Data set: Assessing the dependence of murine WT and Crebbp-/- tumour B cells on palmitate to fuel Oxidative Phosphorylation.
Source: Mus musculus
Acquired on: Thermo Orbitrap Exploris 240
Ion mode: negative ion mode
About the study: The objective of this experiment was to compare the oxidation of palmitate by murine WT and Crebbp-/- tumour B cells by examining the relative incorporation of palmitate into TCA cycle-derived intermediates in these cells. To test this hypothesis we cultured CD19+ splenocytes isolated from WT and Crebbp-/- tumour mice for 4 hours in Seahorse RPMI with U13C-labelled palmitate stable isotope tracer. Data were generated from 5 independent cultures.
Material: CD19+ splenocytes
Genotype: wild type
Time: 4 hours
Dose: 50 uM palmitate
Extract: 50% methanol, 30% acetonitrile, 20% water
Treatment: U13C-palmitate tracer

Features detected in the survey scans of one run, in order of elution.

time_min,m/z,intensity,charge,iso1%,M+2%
6.75,329.153,5.7e4,-,-,-
6.75,577.056,5.7e4,-,-,-
6.75,199.061,5.7e4,-,-,-
6.75,728.188,5.5e4,-,-,-
6.75,170.082,5.2e4,-,-,-
6.75,224.093,4.9e4,-,-,-
6.75,197.082,4.7e4,-,-,-
6.75,254.103,4.6e4,-,-,-
6.75,379.945,4.4e4,-,-,-
6.75,164.035,4.2e4,-,-,-
6.75,212.883,3.9e4,-,-,-
6.75,181.029,3.8e4,-,-,-
6.75,126.056,3.7e4,-,-,-
6.75,225.077,3.6e4,-,-,-
6.75,259.082,3.6e4,-,-,-
6.75,286.010,3.5e4,-,-,-
6.77,129.019,7.0e5,-,-,-
6.77,173.009,5.3e5,1,6,-
6.77,285.045,4.9e5,1,7,-
6.77,134.895,4.7e5,-,-,-
6.77,208.986,3.6e5,-,-,-
6.77,187.061,1.4e5,-,-,-
6.77,136.892,1.4e5,-,-,-
6.77,210.983,1.4e5,-,-,-
6.77,307.067,1.3e5,-,-,-
6.77,132.868,1.3e5,-,-,-
6.77,310.130,1.1e5,-,-,-
6.77,243.087,1.1e5,-,-,-
6.77,201.077,1.0e5,-,-,-
6.77,226.108,9.0e4,-,-,-
6.77,668.233,8.7e4,-,-,-
6.77,127.040,7.2e4,-,-,-
6.77,190.036,7.0e4,-,-,-
6.77,189.077,6.8e4,-,-,-
6.77,270.898,6.5e4,-,-,-
6.77,162.839,6.3e4,-,-,-
6.77,74.962,6.2e4,-,-,-
6.77,386.182,5.8e4,-,-,-
6.77,372.971,5.5e4,-,-,-
6.77,311.114,5.1e4,-,-,-
